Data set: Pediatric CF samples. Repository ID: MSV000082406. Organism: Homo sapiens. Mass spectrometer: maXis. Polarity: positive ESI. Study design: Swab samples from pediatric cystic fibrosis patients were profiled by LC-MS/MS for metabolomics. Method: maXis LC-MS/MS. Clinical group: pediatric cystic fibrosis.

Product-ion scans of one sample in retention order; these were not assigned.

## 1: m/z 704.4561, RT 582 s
intense (> 33 %): 337.104
moderate (8–33 %): 249.000 267.014 295.008 297.024 313.016 315.033 338.107 365.132 393.294
faint (≤ 8 %): 223.026 298.027 369.081 371.095 701.514

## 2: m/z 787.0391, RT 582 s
intense (> 33 %): 393.296 394.299 413.265
moderate (8–33 %): 395.301 414.265 787.046
faint (≤ 8 %): 186.122 415.269 784.562

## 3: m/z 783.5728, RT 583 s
intense (> 33 %): 393.296 413.264
moderate (8–33 %): 394.299 414.268
faint (≤ 8 %): 175.131 395.302

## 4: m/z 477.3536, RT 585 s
intense (> 33 %): 477.352
faint (≤ 8 %): 167.047 173.155 175.143 197.155 199.107 209.149 221.119 229.114 271.239 299.093 327.217 329.306 348.181 381.336 413.355 457.329 459.361 461.324 461.359 475.324 475.382

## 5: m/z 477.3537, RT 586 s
intense (> 33 %): 477.351
faint (≤ 8 %): 113.088 152.031 167.067 177.121 189.165 215.175 219.172 282.135 293.179 293.237 317.296 328.272 415.363 439.364 447.315 461.420 474.401 475.358

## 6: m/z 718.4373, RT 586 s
intense (> 33 %): 283.264 423.201
moderate (8–33 %): 237.007 239.091 267.087 293.063 295.153 311.072 323.147 324.156 337.103 367.138 397.225 424.196 497.269 525.282 715.536 716.538
faint (≤ 8 %): 117.092 291.194 395.213 714.497

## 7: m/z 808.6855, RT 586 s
intense (> 33 %): 283.262
moderate (8–33 %): 284.268 417.298 808.684
faint (≤ 8 %): 337.108 491.375

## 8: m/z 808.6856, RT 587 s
intense (> 33 %): 283.262
moderate (8–33 %): 284.264 491.367 808.688
faint (≤ 8 %): 89.058 337.105 805.567

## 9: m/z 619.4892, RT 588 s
intense (> 33 %): 283.261 617.471 619.484
moderate (8–33 %): 284.269 319.224 321.237
faint (≤ 8 %): 124.081 151.099 177.162 197.075 311.297 320.229 321.208 368.299 601.484

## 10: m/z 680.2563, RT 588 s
intense (> 33 %): 337.104 365.134
moderate (8–33 %): 338.108 366.138
faint (≤ 8 %): 133.085 367.146 677.475

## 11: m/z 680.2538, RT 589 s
intense (> 33 %): 337.103 365.134
moderate (8–33 %): 338.107 366.138
faint (≤ 8 %): 677.467

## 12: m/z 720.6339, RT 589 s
intense (> 33 %): 283.262
moderate (8–33 %): 284.268 285.267 717.522
faint (≤ 8 %): 157.125 496.321 718.443 718.512

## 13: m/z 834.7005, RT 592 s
intense (> 33 %): 309.278 834.702
moderate (8–33 %): 133.085 239.146 310.279 311.290 337.104 365.133 489.353 491.367 831.562
faint (≤ 8 %): 80.870 283.181 321.238 439.276 517.346 520.409 521.374 521.443 832.547 832.602 832.674

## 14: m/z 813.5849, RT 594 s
intense (> 33 %): 117.093 157.121 175.133 186.122 233.173 273.186 283.262 291.215 447.292 505.334 809.690
moderate (8–33 %): 115.076 176.134 244.162 302.205 337.103 357.773 389.255 503.319 621.419 811.107 811.583

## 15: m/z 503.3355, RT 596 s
intense (> 33 %): 503.333
moderate (8–33 %): 140.067 179.069 181.159 199.178 210.121 375.210
faint (≤ 8 %): 180.142 189.049 206.197 211.133 239.241 242.897 249.149 293.214 319.149 344.220 347.253 348.262 362.262 431.266 488.348

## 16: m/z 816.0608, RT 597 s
intense (> 33 %): 175.131 233.173 621.420 813.585 813.637 816.060
moderate (8–33 %): 115.076 117.090 157.120 186.124 244.163 291.214 302.207 331.219 337.102 389.251 447.292 505.333 563.376 679.462 813.085 814.080

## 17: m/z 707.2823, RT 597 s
intense (> 33 %): 365.135
moderate (8–33 %): 366.135 705.483
faint (≤ 8 %): 211.167 224.062 283.272 337.100 367.142 413.284 421.314 704.477

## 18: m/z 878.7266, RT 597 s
intense (> 33 %): 309.277 878.723
moderate (8–33 %): 117.093 271.261 310.284 365.135 533.380 534.387 535.380 876.657
faint (≤ 8 %): 85.066 149.135 186.125 217.195 311.293 319.232 338.108 355.242 400.275 535.478 538.407 821.619

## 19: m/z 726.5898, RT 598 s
intense (> 33 %): 726.593
moderate (8–33 %): 283.265 337.115 438.293 496.830 563.381 723.530 724.562
faint (≤ 8 %): 119.087 148.089 186.125 205.129 217.105 267.846 284.266 339.112 429.273 447.290 467.812 599.420 622.417 723.580

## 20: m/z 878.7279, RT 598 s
intense (> 33 %): 309.278 533.380 878.727
moderate (8–33 %): 310.282 365.134 366.145 534.383 875.606
faint (≤ 8 %): 115.075 157.123 177.111 179.141 199.135 291.264 294.211 315.300 319.228 337.109 509.426 535.380 876.549

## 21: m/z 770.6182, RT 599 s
intense (> 33 %): 457.325 770.614
moderate (8–33 %): 117.093 262.230 283.269 284.266 337.103 365.139 417.221 458.324 533.378
faint (≤ 8 %): 111.082 153.055 171.100 260.237 283.159 339.105 349.057 767.546 768.539 768.610 768.646

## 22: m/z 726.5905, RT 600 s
intense (> 33 %): 726.590
moderate (8–33 %): 337.104 568.489 679.448 723.524 724.493
faint (≤ 8 %): 175.143 186.127 189.169 193.145 283.266 291.210 331.208 332.217 372.242 427.289 497.337 511.447 525.353 533.314 605.405 723.579

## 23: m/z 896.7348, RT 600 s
intense (> 33 %): 283.262 896.743
moderate (8–33 %): 284.259
faint (≤ 8 %): 99.077 221.143 265.158 283.177 295.235 321.238 325.287 327.282 333.201 358.256 409.763 421.353 521.153 563.374 667.475 715.653 816.052 893.484 894.723

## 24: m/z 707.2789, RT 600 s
intense (> 33 %): 365.135 366.139
faint (≤ 8 %): 203.180 283.262 295.229 311.290 337.100 527.507 705.449 705.488

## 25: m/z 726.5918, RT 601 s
intense (> 33 %): 726.592
moderate (8–33 %): 496.829 526.350 568.492 723.542 723.578
faint (≤ 8 %): 284.263 285.281 337.108 401.233 409.253 410.268 438.287 447.294 456.829 487.321 621.410 679.452 722.504 723.487 724.492 724.580

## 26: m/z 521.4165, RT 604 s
intense (> 33 %): 521.412
moderate (8–33 %): 319.224 519.395
faint (≤ 8 %): 97.066 122.059 133.107 135.030 155.105 159.123 179.111 210.084 263.165 266.240 320.222 321.243 322.238 362.306 413.287 419.326 504.378 518.357 518.388

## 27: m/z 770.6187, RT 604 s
intense (> 33 %): 770.616
moderate (8–33 %): 243.209 260.238 261.242 283.261 284.272 337.107 459.344 588.531 767.550
faint (≤ 8 %): 117.095 191.179 365.138 411.369 479.277 570.523 589.526 737.591 766.649 767.581 768.580 768.614

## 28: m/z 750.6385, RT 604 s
intense (> 33 %): 283.264 337.101
moderate (8–33 %): 255.231 284.263 309.280 310.283 311.290 750.632
faint (≤ 8 %): 93.118 103.075 117.097 207.121 269.156 301.266 336.227 338.108 365.135 403.287 748.569

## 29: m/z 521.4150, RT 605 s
intense (> 33 %): 319.223 519.402 521.410
moderate (8–33 %): 95.089 137.062 148.085 171.134 173.131 207.118 321.242 382.301
faint (≤ 8 %): 109.103 185.151 189.131 197.157 207.101 235.100 254.134 289.246 313.070 518.359 519.311

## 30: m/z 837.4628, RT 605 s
intense (> 33 %): 309.279 837.464
moderate (8–33 %): 175.134 310.286 337.103 781.409 834.696 835.479 835.695
faint (≤ 8 %): 117.094 161.129 165.129 177.114 233.170 283.264 309.221 321.245 522.403 539.274 833.628 834.464 834.556

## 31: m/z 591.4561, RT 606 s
intense (> 33 %): 335.223 589.418 591.458
moderate (8–33 %): 85.099 187.118 197.154 205.101 283.262 317.210 321.237 531.450 589.370
faint (≤ 8 %): 109.099 133.089 170.085 195.102 241.218 304.162 317.171 320.185 333.200 588.323

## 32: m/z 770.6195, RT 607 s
intense (> 33 %): 770.619
moderate (8–33 %): 99.084 260.236 283.262 285.268 570.530 768.595
faint (≤ 8 %): 109.103 135.114 147.118 177.115 243.216 284.268 337.114 338.105 365.138 377.314 407.366 411.356 750.595 768.548 768.641

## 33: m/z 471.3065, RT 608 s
intense (> 33 %): 471.311
moderate (8–33 %): 123.109 125.059 151.067 152.993 252.274 337.123 338.130 401.300 468.274
faint (≤ 8 %): 109.062 150.102 153.089 193.195 208.079 283.265 284.268 295.304 325.097 402.294 405.921 454.386

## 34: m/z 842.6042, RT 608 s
intense (> 33 %): 117.091 175.132 215.143 233.175 244.165 291.216 563.374 621.413 679.468 838.467 839.459 839.656 840.661 842.594
moderate (8–33 %): 157.122 158.131 273.191 292.223 389.251 407.295 447.293 505.334

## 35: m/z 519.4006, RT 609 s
intense (> 33 %): 319.221 519.401
moderate (8–33 %): 171.137 261.143 263.160 320.226 321.239
faint (≤ 8 %): 93.064 95.086 121.102 151.081 175.149 233.077 233.112 235.132 255.320 257.242 267.267 279.240 410.315 517.345 517.399

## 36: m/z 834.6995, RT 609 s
intense (> 33 %): 309.277 519.399 537.271
moderate (8–33 %): 310.279 311.288 337.105 481.208 520.404 538.275 639.339 830.625 834.702
faint (≤ 8 %): 133.086 233.173 279.088 335.150 351.067 407.131 518.361 635.462 641.337 781.403

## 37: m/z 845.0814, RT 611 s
intense (> 33 %): 117.090 842.602 845.087
moderate (8–33 %): 157.120 175.132 186.121 215.143 233.176 244.165 273.183 291.216 302.207 389.253 447.294 505.335 563.372 621.423 679.456 680.462 737.498 842.102 843.102

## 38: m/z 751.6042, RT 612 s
intense (> 33 %): 283.265 337.101 751.601
moderate (8–33 %): 133.085 243.204 255.229 284.268 293.185 309.279 310.281 311.287 338.107 748.492 748.586 748.643 749.509 749.589
faint (≤ 8 %): 91.077 181.165 295.225 312.297 365.132

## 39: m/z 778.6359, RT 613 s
intense (> 33 %): 133.087 175.134 283.172 309.276 337.103 465.380 505.338
moderate (8–33 %): 117.092 177.111 233.175 279.229 293.210 307.261 323.259 325.273 338.108 365.133 775.548 775.590 776.570 776.663 778.638

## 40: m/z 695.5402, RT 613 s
intense (> 33 %): 693.522 695.537
moderate (8–33 %): 326.274 692.481
faint (≤ 8 %): 157.095 166.103 178.119 265.254 307.255 317.345 325.268 335.204 358.262 359.219 365.129 379.341 407.248 451.274 553.335 630.553 692.432 692.535

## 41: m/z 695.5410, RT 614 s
intense (> 33 %): 695.542
moderate (8–33 %): 693.488
faint (≤ 8 %): 89.061 122.098 213.189 223.148 227.201 280.258 309.277 311.292 325.270 337.116 377.326 401.268 411.283 523.344 598.549 657.446 677.519 692.464 693.589 693.728

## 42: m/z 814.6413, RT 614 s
intense (> 33 %): 814.645
moderate (8–33 %): 117.088 175.132 177.123 199.167 283.262 284.263 285.266 291.205 293.210 337.103 355.027 365.129 411.080 497.325 573.414 810.702 811.593 811.681 812.618
faint (≤ 8 %): 505.328 812.706

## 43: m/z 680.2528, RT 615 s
intense (> 33 %): 337.104 365.135
moderate (8–33 %): 283.262 338.107 366.135
faint (≤ 8 %): 367.140

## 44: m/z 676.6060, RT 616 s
intense (> 33 %): 283.261 337.103 365.134
moderate (8–33 %): 284.265
faint (≤ 8 %): 338.106 366.137 673.458

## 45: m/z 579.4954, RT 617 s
intense (> 33 %): 185.154 579.495
moderate (8–33 %): 186.157 284.266 291.158 320.201 576.415 577.406
faint (≤ 8 %): 97.099 105.071 151.097 151.126 163.109 181.125 197.081 300.301 310.290 323.282 576.043 577.343 577.444 577.513

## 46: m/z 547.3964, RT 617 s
intense (> 33 %): 547.396
moderate (8–33 %): 337.105 545.415
faint (≤ 8 %): 82.065 91.072 95.051 135.080 171.130 185.150 197.153 199.171 249.112 259.201 267.152 283.266 291.188 298.346 338.121 429.338 431.309 458.297 545.386

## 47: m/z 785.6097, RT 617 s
intense (> 33 %): 783.589 785.604
moderate (8–33 %): 309.281 310.282 337.110 365.133 438.787 445.229 505.341 621.409 782.623 783.867
faint (≤ 8 %): 143.101 235.164 325.195 325.272 380.242 438.277 467.309 604.536 605.631 673.440

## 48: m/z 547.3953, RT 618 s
intense (> 33 %): 547.393
moderate (8–33 %): 283.263 337.105 545.427
faint (≤ 8 %): 95.087 107.082 135.080 150.099 159.076 181.155 207.097 231.152 263.166 284.304 299.275 301.282 312.143 346.878 348.289 392.286 402.285 545.379

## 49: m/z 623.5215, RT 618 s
intense (> 33 %): 185.152 623.522
moderate (8–33 %): 186.160 197.076 199.167 337.110 603.442 604.432 621.452 621.504 621.552
faint (≤ 8 %): 97.064 109.066 149.131 165.123 220.220 261.146 403.357 413.378 458.820 485.373 520.344

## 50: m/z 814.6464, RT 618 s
intense (> 33 %): 814.643
moderate (8–33 %): 125.099 149.134 175.133 186.118 233.173 283.265 284.267 285.270 293.214 337.103 365.137 679.461 811.604 811.677 812.570
faint (≤ 8 %): 99.083 425.309 529.373 621.423 678.589 811.522

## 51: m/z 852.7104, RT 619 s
intense (> 33 %): 283.261
moderate (8–33 %): 284.264 852.712
faint (≤ 8 %): 183.212 315.289 327.291 565.426 849.662 849.690 850.563

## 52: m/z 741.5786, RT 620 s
intense (> 33 %): 739.565 741.582
moderate (8–33 %): 309.278
faint (≤ 8 %): 109.062 127.113 149.077 177.114 178.115 241.119 257.228 295.065 337.100 412.395 422.371 425.323 587.432 678.613 705.605 706.578 722.543 737.498 738.567

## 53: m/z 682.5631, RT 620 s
intense (> 33 %): 337.102 365.135 366.137 682.565
moderate (8–33 %): 338.105 367.145
faint (≤ 8 %): 679.548 680.529

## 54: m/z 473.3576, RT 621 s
intense (> 33 %): 473.354
faint (≤ 8 %): 107.085 116.050 121.066 171.145 190.045 191.109 220.141 225.045 249.194 337.101 338.104 384.335 399.323 423.367 470.442 471.356

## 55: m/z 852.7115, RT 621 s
intense (> 33 %): 283.262 284.265 852.710
faint (≤ 8 %): 117.084 133.086 177.114 327.286 337.098 567.436 849.692 850.697

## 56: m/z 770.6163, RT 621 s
intense (> 33 %): 770.616
moderate (8–33 %): 199.165 283.262
faint (≤ 8 %): 103.080 117.092 119.084 191.195 260.237 284.267 285.276 293.213 327.204 337.093 365.134 377.222 411.360 424.406 548.337 766.611 767.569 767.627 768.606

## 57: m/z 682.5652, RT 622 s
intense (> 33 %): 337.102 365.135 366.138 682.564
moderate (8–33 %): 338.106 367.141

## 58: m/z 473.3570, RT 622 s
intense (> 33 %): 473.353
moderate (8–33 %): 157.120 171.133 172.122 427.338
faint (≤ 8 %): 107.071 127.041 151.078 153.199 158.964 218.992 229.188 327.305 413.278 429.338 431.332 444.317 471.331 471.363 471.396

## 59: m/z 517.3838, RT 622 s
intense (> 33 %): 233.113 517.387
moderate (8–33 %): 121.103 171.135 234.117 235.128 251.119 255.233
faint (≤ 8 %): 96.103 108.088 147.114 159.125 177.126 181.039 194.126 196.132 213.148 233.075 237.211 412.264 471.409 515.363

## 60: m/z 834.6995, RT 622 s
intense (> 33 %): 309.276
moderate (8–33 %): 310.280 517.381 834.697
faint (≤ 8 %): 311.289 337.102 518.385 519.401 831.638

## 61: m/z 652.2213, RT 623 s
intense (> 33 %): 337.103
moderate (8–33 %): 338.106
faint (≤ 8 %): 649.535

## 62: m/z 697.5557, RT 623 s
intense (> 33 %): 695.541 697.554
moderate (8–33 %): 262.250
faint (≤ 8 %): 95.110 210.159 252.125 260.239 267.118 283.127 293.211 309.274 369.234 375.217 413.256 415.212 693.504 694.520

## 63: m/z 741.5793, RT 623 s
intense (> 33 %): 739.571 741.582
moderate (8–33 %): 239.151 309.276 337.105 738.584
faint (≤ 8 %): 133.085 151.074 201.119 209.120 245.170 283.148 283.170 337.166 338.105 361.226 382.214 391.271 397.378 429.281 505.295 708.651
